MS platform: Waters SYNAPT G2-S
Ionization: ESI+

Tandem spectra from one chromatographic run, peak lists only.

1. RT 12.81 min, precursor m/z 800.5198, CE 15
strong (>30%): 797.669 483.797 577.620 706.199 697.037 778.153 89.061 651.159 683.164 444.505 559.998 669.885 779.977 563.362 595.367 613.357 648.028 685.314 505.976 790.500 796.227 421.244 504.563 142.093 788.022 738.802 560.458 679.941

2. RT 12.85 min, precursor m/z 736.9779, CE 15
strong (>30%): 658.412 639.408 578.354 645.888 619.348 669.670 729.239 620.536 386.915 648.201 469.280 87.044 718.427 96.922 467.284 604.061 480.965 547.350 343.208 393.254 543.670 572.702 662.220 680.416 673.430 505.321 631.390 690.420

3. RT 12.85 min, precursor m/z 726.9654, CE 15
strong (>30%): 537.130 550.142 467.277 672.663 631.483 533.824 712.448 714.188 468.784 680.909 629.971 587.372 635.587 721.428 687.909 608.364 720.462 672.734 606.387 491.274 675.418 704.006 710.428 495.567 656.077 721.476 620.376 682.441

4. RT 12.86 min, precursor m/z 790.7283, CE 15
strong (>30%): 785.623 538.678 782.534 621.086 613.704 626.786 692.063 757.477 441.263 706.465 606.882 397.214 609.869 660.393 709.432 713.414 760.144 649.377 692.236 449.953 542.340 739.143 629.401 585.348 430.938 574.766 774.081 677.935

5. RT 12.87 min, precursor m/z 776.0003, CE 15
strong (>30%): 747.667 487.464 129.073 697.451 663.013 766.028 432.249 396.247 702.266 695.804 133.086 643.645 735.680 468.279 475.788 545.319 406.982 753.721 403.206 89.059 672.928 466.949 722.479 750.440 401.287 538.980 532.322 743.210

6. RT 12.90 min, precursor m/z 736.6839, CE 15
strong (>30%): 512.066 696.026 89.061 619.954 688.247 710.947 733.737 733.477 693.247 689.604 671.015 50.988 543.350 101.059 709.566 725.631 160.972 442.767 697.035 682.865 708.160 697.441 729.319 133.086 700.787 715.061 498.310 659.895

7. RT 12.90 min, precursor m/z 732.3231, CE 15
strong (>30%): 662.895 580.929 519.321 483.547 537.720 701.437 711.456 623.376 513.699 636.731 655.658 231.144 546.567 644.745 650.562 567.564 612.380 714.645 431.254 704.023 586.023 717.326 674.078 569.602 373.229 445.786 540.783 556.749

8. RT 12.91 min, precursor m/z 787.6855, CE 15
strong (>30%): 682.228 515.571 765.778 642.594 662.737 698.624 611.115 599.929 400.248 706.210 776.507 738.439 617.054 658.908 167.090 735.459 755.626 771.431 412.921 264.158 734.789 591.433 783.485 517.833 602.370 472.884 744.450 635.384

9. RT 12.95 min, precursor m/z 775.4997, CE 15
strong (>30%): 727.016 775.496 527.572 607.167 531.246 732.469 385.757 728.206 759.742 708.712 633.797 410.980 664.748 669.431 747.811 630.886 752.886 754.466 715.441 719.773 375.218 736.648 633.055 695.075 572.071 638.661 660.021 761.278

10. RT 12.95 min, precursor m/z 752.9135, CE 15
strong (>30%): 671.754 89.058 406.259 621.401 572.362 744.605 133.086 570.161 578.024 580.850 637.786 709.426 731.903 651.862 475.283 641.722 602.709 732.803 433.246 486.293 566.604 733.926 554.984 539.326 714.448 638.381 675.122 594.364

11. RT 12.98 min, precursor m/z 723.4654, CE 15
strong (>30%): 711.775 685.326 489.798 538.506 708.845 693.709 665.977 684.439 459.293 708.449 689.215 603.117 702.427 493.102 702.302 720.950 524.920 624.192 711.037 89.061 448.424 213.112 696.443 721.945 287.842 467.303 642.518 482.103

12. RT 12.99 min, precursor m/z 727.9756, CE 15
strong (>30%): 717.717 714.814 665.432 591.377 688.468 588.359 618.958 674.808 549.338 662.901 684.674 436.922 648.057 718.912 545.339 675.086 588.372 621.174 695.208 503.323 692.207 644.128 680.920 496.805 616.381 648.421 465.745 89.061

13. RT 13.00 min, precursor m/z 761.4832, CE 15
strong (>30%): 749.221 469.284 549.184 515.568 743.662 315.850 653.023
medium (5-30%): 533.320 509.315 621.037 662.434 607.366 732.166 657.905 739.023 739.439 581.031 268.826 633.149 688.405 407.916 515.315 759.258 561.140 656.331 467.781 620.001 714.617

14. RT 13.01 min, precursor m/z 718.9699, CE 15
strong (>30%): 529.491 604.370 673.424 566.559 557.341 659.417 533.353 425.998 524.070 667.205 650.890 446.876 304.942 548.825 699.600 707.112 298.928 331.193 556.347 672.416 640.069 707.961 447.259 644.395 691.410
medium (5-30%): 549.328 578.361 689.222

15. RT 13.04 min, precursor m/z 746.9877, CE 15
strong (>30%): 697.050 721.458 709.070 705.353 739.521 615.223 611.051 513.109 174.188 736.989 655.745 708.416 650.400 500.543 192.104 732.521 570.754 635.378 741.585 745.142 490.285 473.305 190.913 378.444 690.857 358.208 724.125 608.872

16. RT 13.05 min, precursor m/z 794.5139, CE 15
strong (>30%): 650.666 789.731 402.492 785.736 505.539 469.282 298.176 359.374 720.771 597.096 115.080 553.947 698.429 680.081 736.259 749.786 756.310 476.265 263.187 581.843 637.374 669.988 733.441 658.389 227.131 416.257 731.690 58.066

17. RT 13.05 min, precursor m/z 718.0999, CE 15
strong (>30%): 547.545 609.366 703.436 687.416 622.382 624.376 593.368 538.653 606.405 668.585 711.885 530.124 654.651 657.729 511.129 424.754 374.229 672.175 700.420 708.112 312.191 650.724 533.326 475.788 637.184 715.245 468.804 580.170

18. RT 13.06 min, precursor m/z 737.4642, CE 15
strong (>30%): 550.320 676.081 533.845 679.578 715.022 731.075 408.998 269.839 737.462 85.878 696.180 582.909 730.680 528.326 709.200 721.964 691.099 461.282 578.143 670.564 629.877 660.916 276.165 617.393 666.303 716.442 429.253 653.656

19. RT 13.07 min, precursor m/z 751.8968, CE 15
strong (>30%): 658.250 640.385 584.856 441.264 715.085 652.859 558.204 465.036 630.772 718.127 674.431 723.966 647.478 660.731 636.375 728.451 578.664 405.857 467.504 723.790 145.085 516.560 549.075 739.134 517.328 475.670 738.945 456.419

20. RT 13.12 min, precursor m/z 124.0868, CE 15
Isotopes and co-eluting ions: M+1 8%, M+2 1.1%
strong (>30%): 124.084 107.061 119.870 73.072 116.146 99.957 59.054 108.075 77.048 69.094 69.903 73.885
medium (5-30%): 73.895 92.063 87.037 70.078 113.032 67.033 112.924 89.892 53.978 63.947 94.106

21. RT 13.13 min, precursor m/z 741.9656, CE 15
strong (>30%): 650.072 584.875 455.475 697.093 569.978 574.967 570.043 560.712 670.400 708.385 543.971 399.231 702.673 514.830 590.824 728.861 591.379 486.698 529.974 709.092 725.590 341.855 739.467 412.444 439.780 530.317 656.739 138.915

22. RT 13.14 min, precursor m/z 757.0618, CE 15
strong (>30%): 732.262 589.564 691.812 184.072 753.427 601.387 729.436 735.448 673.031 611.661 664.748 719.440 655.743 727.684 600.368 667.641 678.099 580.360 720.512 446.920 554.140 593.282 735.880 546.355 641.980 629.893 645.426 728.468

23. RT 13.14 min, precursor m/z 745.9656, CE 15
strong (>30%): 745.974 729.751 648.051 724.612 660.141 740.859 738.797 701.406 644.162 710.109 733.352 587.862 674.613 458.515 695.739 140.077 739.215 494.130 589.900 464.527 417.244 158.089 343.205 433.283 521.788 509.786
medium (5-30%): 552.693 711.456

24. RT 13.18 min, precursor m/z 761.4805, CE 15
strong (>30%): 756.203 749.138 714.683 743.700 578.114 757.705 759.473 748.068 721.203 738.970 743.467 731.943 424.995 700.728
medium (5-30%): 533.749 720.451 628.183 674.207 680.175 735.255 755.607 748.313 752.064 749.882 695.767 701.399 215.213 321.698

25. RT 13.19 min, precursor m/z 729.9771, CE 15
strong (>30%): 574.677 400.911 587.039 722.349 723.572 709.159 559.763 706.721 724.475 596.864 723.490 645.720 650.778 604.193 672.926 721.196 502.110 723.261 166.091 628.398 643.387 343.220 562.361 598.881 571.245 629.269 723.328 489.296

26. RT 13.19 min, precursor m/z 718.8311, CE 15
strong (>30%): 709.165 588.619 706.769 661.557 106.952 578.166 479.552 714.869 696.853 518.310 449.921 619.172 526.815 664.419 639.402 630.644 438.260 675.614 645.798 679.628 530.077 691.254 569.611 699.425 715.217 550.947 671.147 89.059

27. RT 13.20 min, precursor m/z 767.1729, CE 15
strong (>30%): 435.379 749.456 752.028 671.425 591.967 757.212 730.207 733.625 764.165 704.816 690.353 647.645 690.990 694.033 752.966 759.822 757.293 587.148 674.611 711.790 739.652 492.004 588.852 739.298 720.460 523.988 654.063 422.258

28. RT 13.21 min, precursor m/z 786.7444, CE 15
strong (>30%): 769.381 759.794 133.088 727.329 741.793 261.162 380.230 770.483 779.597 775.490 776.612 628.064 773.292 650.891 780.762 772.738 103.076 771.245 742.626 253.167 762.162 549.846 626.983 776.658 778.023 533.325 754.978 782.693

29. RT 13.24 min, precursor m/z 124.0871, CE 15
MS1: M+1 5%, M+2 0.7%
strong (>30%): 124.089 98.970 72.990 89.995 108.086 70.083 79.037 97.045 54.970 106.055 112.915
medium (5-30%): 85.118 102.020 77.991 78.090 115.993 104.874 105.005 121.074 94.983 114.001 66.035 61.886 74.984

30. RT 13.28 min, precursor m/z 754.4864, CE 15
strong (>30%): 428.143 742.230 738.990 691.834 746.838 687.095 736.326 707.106 743.891 315.956 735.296 726.087 567.491 721.000 737.063 741.809 721.478 728.338 736.956 749.905 428.655 746.199 745.614 669.931 539.708 671.080 718.501 747.039
